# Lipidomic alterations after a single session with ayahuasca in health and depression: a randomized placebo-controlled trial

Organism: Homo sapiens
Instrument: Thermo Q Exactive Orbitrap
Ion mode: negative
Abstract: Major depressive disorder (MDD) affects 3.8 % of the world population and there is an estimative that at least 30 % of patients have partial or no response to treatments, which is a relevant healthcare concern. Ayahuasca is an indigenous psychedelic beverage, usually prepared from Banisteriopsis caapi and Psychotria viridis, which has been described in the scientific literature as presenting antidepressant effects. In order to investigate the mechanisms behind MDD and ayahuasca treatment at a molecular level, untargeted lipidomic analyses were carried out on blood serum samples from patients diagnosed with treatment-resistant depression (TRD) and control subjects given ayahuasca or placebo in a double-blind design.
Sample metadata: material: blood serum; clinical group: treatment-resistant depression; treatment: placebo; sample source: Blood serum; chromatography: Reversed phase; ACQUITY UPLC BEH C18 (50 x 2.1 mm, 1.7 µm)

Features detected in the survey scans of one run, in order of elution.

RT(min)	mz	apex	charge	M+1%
12.15	211.0976	2.8e5	-	-
12.15	494.2242	2.0e5	-	-
12.15	353.2161	1.9e5	-	-
12.16	411.1791	3.1e5	-	-
12.16	202.0295	2.8e5	-	-
12.16	423.4207	2.7e5	-	-
12.16	227.0538	2.6e5	-	-
12.16	233.1031	2.3e5	-	-
12.16	282.2522	2.3e5	-	-
12.16	137.0608	2.2e5	-	-
12.16	141.0125	1.9e5	-	-
12.16	343.2490	1.9e5	-	-
12.17	215.1653	3.9e5	-	-
12.17	327.1907	3.9e5	-	-
12.17	394.1735	3.6e5	-	-
12.17	216.9920	3.0e5	-	-
12.17	379.1978	2.8e5	-	-
12.17	283.1185	2.8e5	-	-
12.17	297.1705	2.2e5	-	-
12.17	267.1238	2.2e5	-	-
12.17	313.2021	2.0e5	-	-
12.17	464.0156	1.7e5	-	-
12.17	355.3218	1.6e5	-	-
12.19	184.0980	3.7e5	-	-
12.19	445.2079	3.2e5	-	-
12.19	313.2749	2.7e5	-	-
12.19	131.0713	2.7e5	-	-
12.19	471.2597	2.6e5	-	-
12.19	247.1186	2.2e5	-	-
12.19	279.1006	2.1e5	-	-
12.19	267.2331	2.1e5	-	-
12.19	144.1110	2.0e5	-	-
12.19	385.2960	1.7e5	-	-
12.20	371.2076	4.1e5	-	-
12.20	381.3739	3.9e5	-	-
12.20	375.2389	3.7e5	-	-
12.20	285.1710	3.6e5	-	-
12.20	403.2701	3.2e5	-	-
12.20	206.9946	3.2e5	-	-
12.20	255.1604	2.5e5	-	-
12.20	431.1919	2.2e5	-	-
12.20	533.2959	2.1e5	-	-
12.20	229.0382	1.7e5	-	-
12.20	424.3882	1.7e5	-	-
12.21	212.1293	3.8e5	-	-
12.21	389.2912	2.5e5	-	-
12.21	465.9865	2.4e5	-	-
12.21	337.2055	2.0e5	-	-
12.22	155.1078	3.6e5	-	-
12.22	327.1451	3.3e5	-	-
12.22	319.1763	3.1e5	-	-
12.22	357.1559	3.0e5	-	-
12.22	355.2855	2.8e5	-	-
12.22	351.2520	2.3e5	-	-
12.22	145.0870	2.0e5	-	-
12.23	385.1875	3.5e5	-	-
12.23	341.1605	2.5e5	-	-
12.23	495.4419	2.5e5	-	-
12.23	228.0408	2.0e5	-	-
12.25	173.0819	3.4e5	-	-
12.25	315.2541	2.5e5	-	-
12.25	225.1498	2.2e5	-	-
12.25	361.0121	1.9e5	-	-
12.25	141.0532	1.8e5	-	-
12.25	211.0590	1.8e5	-	-
12.26	173.1183	4.0e5	-	-
12.26	227.0926	3.8e5	-	-
12.26	125.9948	2.9e5	-	-
12.26	450.1983	2.5e5	-	-
12.26	207.0663	1.7e5	-	-
12.26	269.1030	1.6e5	-	-
12.27	419.2284	3.8e5	-	-
12.27	269.1396	2.8e5	-	-
12.27	317.1242	2.8e5	-	-
12.27	166.0873	2.6e5	-	-
12.27	117.0558	2.6e5	-	-
12.27	392.1565	2.5e5	-	-
12.27	670.5744	2.5e5	-	-
12.27	351.2207	2.4e5	-	-
12.27	487.2548	2.4e5	-	-
12.27	387.2390	2.2e5	-	-
12.27	523.2560	2.0e5	-	-
12.27	261.1707	2.0e5	-	-
12.27	399.2751	2.0e5	-	-
12.27	413.3276	1.9e5	-	-
12.27	325.1061	1.7e5	-	-
12.28	367.1528	3.4e5	-	-
12.28	194.9886	2.1e5	-	-
12.28	297.2072	1.8e5	-	-
12.28	299.1135	1.8e5	-	-
12.29	307.0956	3.8e5	-	-
12.29	172.1425	3.3e5	-	-
12.29	477.2704	2.9e5	-	-
12.29	643.5547	2.5e5	-	-
12.29	467.2057	2.2e5	-	-
12.29	394.2702	1.9e5	-	-
12.29	425.1948	1.8e5	-	-
12.29	375.1792	1.7e5	-	-
12.31	329.2334	3.4e5	-	-
12.31	279.1640	2.5e5	-	-
12.31	438.1984	2.2e5	-	-
12.31	509.2523	1.9e5	-	-
12.31	215.0098	1.7e5	-	-
12.31	489.2333	1.7e5	-	-
12.31	377.9669	1.6e5	-	-
12.32	405.2131	4.0e5	-	-
12.32	383.2805	3.6e5	-	-
12.32	297.1347	2.6e5	-	-
12.32	259.0822	2.3e5	-	-
12.32	447.0352	2.2e5	-	-
12.33	417.3225	3.8e5	-	-
12.33	213.1134	3.4e5	-	-
12.33	401.2544	2.5e5	-	-
12.34	285.1346	4.1e5	-	-
12.34	321.1113	2.9e5	-	-
12.34	621.0010	2.2e5	-	-
12.34	337.2052	2.2e5	-	-
12.34	314.1685	2.0e5	-	-
12.34	275.1139	1.8e5	-	-
12.35	127.0765	3.3e5	-	-
12.35	385.2597	3.0e5	-	-
12.35	383.3167	2.5e5	-	-
12.35	112.0768	2.4e5	-	-
12.35	415.2704	2.1e5	-	-
12.35	491.2494	1.6e5	-	-
12.35	330.1646	1.6e5	-	-
12.37	271.1917	3.5e5	-	-
12.37	475.2911	2.7e5	-	-
12.37	475.1748	2.7e5	-	-
12.37	343.1397	2.1e5	-	-
12.37	380.1574	2.1e5	-	-
12.37	369.1682	1.9e5	-	-
12.37	168.0302	1.8e5	-	-
12.37	281.0365	1.7e5	-	-
12.37	353.2158	1.6e5	-	-
12.37	167.0714	1.6e5	-	-
12.38	321.1556	2.7e5	-	-
12.38	371.2440	2.3e5	-	-
12.38	353.3061	2.3e5	-	-
12.38	389.2904	2.3e5	-	-
12.38	341.2064	2.2e5	-	-
12.38	395.3530	1.7e5	-	-
12.39	549.5254	2.3e5	-	-
12.39	467.3741	2.1e5	-	-
12.39	495.2246	1.8e5	-	-
12.39	439.2107	1.7e5	-	-
12.39	481.2214	1.6e5	-	-
12.39	457.9988	1.5e5	-	-
12.40	423.1793	3.9e5	-	-
12.40	309.2051	3.4e5	-	-
12.40	266.1516	3.2e5	-	-
12.40	199.1340	3.1e5	-	-
12.40	131.0714	2.3e5	-	-
12.40	489.1914	2.2e5	-	-
12.42	133.9918	3.2e5	-	-
12.42	217.0139	2.7e5	-	-
12.42	377.1821	2.2e5	-	-
12.42	508.2398	2.0e5	-	-
12.42	287.2228	2.0e5	-	-
12.42	355.1528	2.0e5	-	-
12.43	297.1706	2.4e5	-	-
12.43	523.2556	1.8e5	-	-
12.43	129.0306	1.4e5	-	-
12.44	391.1977	2.6e5	-	-
12.44	452.2138	1.6e5	-	-
12.45	309.1738	4.2e5	-	-
12.45	253.1434	2.6e5	-	-
12.45	137.0608	2.3e5	-	-
12.45	359.2440	2.0e5	-	-
12.45	400.9984	2.0e5	-	-
12.45	100.9336	1.8e5	-	-
12.46	213.0769	3.7e5	-	-
12.46	447.0353	2.2e5	-	-
12.46	291.1450	2.1e5	-	-
12.46	325.1656	1.9e5	-	-
12.46	487.2547	1.9e5	-	-
12.46	225.1496	1.8e5	-	-
12.46	371.2438	1.6e5	-	-
12.48	487.2909	2.7e5	-	-
12.48	478.2293	2.0e5	-	-
12.48	141.0226	2.0e5	-	-
12.48	422.2050	2.0e5	-	-
12.48	373.1505	1.7e5	-	-
12.48	214.1895	1.7e5	-	-
12.48	353.1994	1.6e5	-	-
12.48	397.2239	1.5e5	-	-
12.49	281.1746	2.2e5	-	-
12.49	297.1346	2.1e5	-	-
12.49	194.9885	2.1e5	-	-
12.49	531.2820	2.0e5	-	-
12.49	126.0925	1.9e5	-	-
12.49	172.1061	1.8e5	-	-
12.50	283.2282	2.2e5	-	-
12.50	267.2330	1.7e5	-	-
12.51	397.1621	2.4e5	-	-
12.51	395.1666	2.0e5	-	-
12.51	317.0369	1.7e5	-	-
12.52	169.0507	2.4e5	-	-
12.52	141.0227	2.0e5	-	-
12.52	330.1646	1.7e5	-	-
12.52	443.0452	1.7e5	-	-
12.52	394.2709	1.6e5	-	-
12.52	215.0099	1.6e5	-	-
12.52	172.9579	1.5e5	-	-
12.52	413.2910	1.4e5	-	-
12.54	110.9758	2.5e5	-	-
12.54	299.1132	1.9e5	-	-
12.54	381.2046	1.8e5	-	-
12.54	341.3062	1.6e5	-	-
12.55	424.3882	1.9e5	-	-
12.55	457.9991	1.7e5	-	-
12.56	425.2759	2.4e5	-	-
12.56	351.1578	2.1e5	-	-
12.56	233.1029	1.9e5	-	-
12.56	281.0368	1.7e5	-	-
12.56	206.1551	1.6e5	-	-
12.56	328.1683	1.4e5	-	-
12.57	661.5479	2.5e5	-	-
12.57	302.9990	2.2e5	-	-
12.57	397.1996	2.1e5	-	-
12.57	353.2160	2.0e5	-	-
12.57	670.5739	2.0e5	-	-
12.57	471.2597	1.9e5	-	-
12.57	431.2654	1.9e5	-	-
12.57	328.1840	1.8e5	-	-
12.59	171.0663	3.1e5	-	-
12.59	352.2129	2.0e5	-	-
12.59	377.2182	2.0e5	-	-
12.59	279.1639	1.9e5	-	-
12.59	549.5250	1.8e5	-	-
12.59	150.0018	1.7e5	-	-
12.59	351.2520	1.7e5	-	-
12.60	395.1839	2.4e5	-	-
12.60	489.2706	2.4e5	-	-
12.60	523.2564	2.2e5	-	-
12.60	392.1565	1.8e5	-	-
12.60	409.4051	1.8e5	-	-
12.60	314.1684	1.7e5	-	-
12.61	687.5724	3.2e5	-	-
12.61	403.2701	2.8e5	-	-
12.61	509.3532	2.6e5	-	-
12.61	380.1571	2.3e5	-	-
12.61	253.0850	2.1e5	-	-
12.61	381.1321	2.1e5	-	-
12.61	536.2713	2.0e5	-	-
12.61	422.2056	2.0e5	-	-
12.61	282.2523	1.7e5	-	-
12.61	141.0126	1.7e5	-	-
12.61	387.2389	1.5e5	-	-
12.62	418.2151	2.0e5	-	-
12.63	197.0820	2.3e5	-	-
12.63	431.1918	1.5e5	-	-
12.65	379.1978	2.4e5	-	-
12.65	231.1238	2.3e5	-	-
12.65	186.0312	2.0e5	-	-
12.65	455.2053	1.8e5	-	-
12.65	413.3272	1.8e5	-	-
12.66	473.2825	3.2e5	-	-
12.66	477.2704	2.4e5	-	-
12.66	385.2599	2.2e5	-	-
12.67	561.3268	2.9e5	-	-
12.67	467.3123	2.9e5	-	-
12.67	311.1500	2.4e5	-	-
12.67	531.3172	2.2e5	-	-
12.67	325.1060	1.9e5	-	-
12.67	399.2748	1.6e5	-	-
12.67	168.0302	1.6e5	-	-
12.67	411.2151	1.5e5	-	-
12.67	355.3216	1.4e5	-	-
12.68	141.0113	2.4e5	-	-
12.68	392.1564	2.1e5	-	-
12.68	670.5739	2.1e5	-	-
12.68	323.0906	1.8e5	-	-
12.69	287.0449	2.0e5	-	-
12.71	309.1112	3.8e5	-	-
12.71	396.1463	3.3e5	-	-
12.71	401.1815	2.4e5	-	-
12.71	425.3275	2.3e5	-	-
12.71	267.1240	2.3e5	-	-
12.71	165.0669	2.1e5	-	-
12.71	377.2181	1.9e5	-	-
12.71	369.1686	1.7e5	-	-
12.71	293.1162	1.7e5	-	-
12.71	438.1982	1.5e5	-	-
12.72	360.0169	2.7e5	-	-
12.72	149.0607	2.2e5	-	-
12.72	253.1437	2.2e5	-	-
12.72	531.2820	1.7e5	-	-
12.72	111.0453	1.7e5	-	-
12.73	297.1346	2.2e5	-	-
12.73	329.1971	1.9e5	-	-
12.73	395.1659	1.6e5	-	-
12.73	261.1707	1.5e5	-	-
12.74	357.1559	2.5e5	-	-
12.74	509.2522	2.1e5	-	-
12.74	277.1293	2.0e5	-	-
12.74	478.2294	2.0e5	-	-
12.74	253.1074	1.8e5	-	-
12.76	473.2763	2.9e5	-	-
12.76	343.2124	2.1e5	-	-
12.76	415.2706	2.0e5	-	-
12.76	214.1896	1.8e5	-	-
12.76	487.2544	1.7e5	-	-
12.77	425.1950	2.0e5	-	-
12.77	436.1825	1.9e5	-	-
12.77	341.2064	1.8e5	-	-
12.77	381.1323	1.8e5	-	-
12.77	269.1031	1.7e5	-	-
12.77	314.1689	1.4e5	-	-
12.78	321.1112	2.5e5	-	-
12.78	385.2595	2.2e5	-	-
12.78	279.1638	2.2e5	-	-
12.78	452.2139	2.0e5	-	-
12.78	492.2453	2.0e5	-	-
12.78	141.0227	1.9e5	-	-
12.78	129.0306	1.7e5	-	-
12.78	264.1606	1.7e5	-	-
12.78	457.9989	1.6e5	-	-
12.79	494.2244	2.4e5	-	-
12.79	483.1735	2.0e5	-	-
12.79	330.1645	1.9e5	-	-
12.79	351.1580	1.9e5	-	-
12.79	128.0354	1.7e5	-	-
12.79	291.1451	1.6e5	-	-
12.79	309.1529	1.6e5	-	-
12.79	341.3060	1.5e5	-	-
12.79	508.2400	1.5e5	-	-
12.79	383.3166	1.4e5	-	-
12.80	153.0227	2.0e5	-	-
12.80	461.2757	2.0e5	-	-
12.80	475.1752	1.8e5	-	-
12.80	431.2652	1.5e5	-	-
12.82	519.1491	2.6e5	-	-
12.82	245.1760	1.7e5	-	-
12.83	325.1422	2.5e5	-	-
12.83	214.1087	2.3e5	-	-
12.83	670.5733	2.2e5	-	-
12.83	315.2540	2.1e5	-	-
12.83	247.1187	1.8e5	-	-
12.83	343.2489	1.7e5	-	-
12.83	325.1060	1.5e5	-	-
12.84	295.0955	2.8e5	-	-
12.84	465.9869	1.5e5	-	-
12.85	311.1269	2.6e5	-	-
12.85	424.1798	2.2e5	-	-
12.85	323.0903	2.2e5	-	-
12.85	125.0972	1.8e5	-	-
12.85	459.2238	1.7e5	-	-
12.85	277.1294	1.5e5	-	-
12.87	260.9463	3.3e5	-	-
12.87	297.1707	1.8e5	-	-
12.87	425.3274	1.7e5	-	-
12.88	343.0371	2.7e5	-	-
12.88	211.0976	1.8e5	-	-
12.88	420.1877	1.7e5	-	-
12.88	125.0608	1.6e5	-	-
12.88	415.1740	1.5e5	-	-
12.89	397.1620	2.8e5	-	-
12.89	159.9756	2.3e5	-	-
12.89	375.2389	2.1e5	-	-
12.89	421.1639	1.6e5	-	-
12.90	467.2057	2.8e5	-	-
12.90	473.2818	2.3e5	-	-
12.90	381.1323	2.2e5	-	-
12.90	295.1314	2.1e5	-	-
12.90	286.9692	2.0e5	-	-
12.90	385.2233	1.4e5	-	-
12.92	214.1532	2.1e5	-	-
12.92	248.5819	2.0e5	-	-
12.92	355.1119	2.0e5	-	-
12.92	438.1981	1.7e5	-	-
12.92	353.2159	1.6e5	-	-
12.92	469.2212	1.6e5	-	-
12.92	256.2004	1.5e5	-	-
12.92	397.2450	1.4e5	-	-
12.93	410.1627	3.0e5	-	-
12.93	323.1266	2.5e5	-	-
12.93	253.0849	2.2e5	-	-
12.93	395.1476	2.0e5	-	-
12.93	257.2396	1.7e5	-	-
12.93	355.1348	1.7e5	-	-
12.93	297.1111	1.7e5	-	-
12.93	201.1497	1.6e5	-	-
12.93	314.1684	1.6e5	-	-
12.93	389.2908	1.5e5	-	-
12.93	150.0019	1.4e5	-	-
12.94	335.1267	3.1e5	-	-
12.94	279.1005	2.4e5	-	-
12.94	339.1216	2.3e5	-	-
12.94	381.2049	1.9e5	-	-
12.94	281.0368	1.7e5	-	-
12.94	313.2750	1.7e5	-	-
12.94	329.1970	1.7e5	-	-
12.94	487.2542	1.6e5	-	-
12.94	473.2393	1.6e5	-	-
12.94	383.3167	1.5e5	-	-
12.95	383.1433	3.6e5	-	-
12.95	206.9746	3.3e5	-	-
12.95	108.9965	3.0e5	-	-
12.95	315.2540	1.5e5	-	-
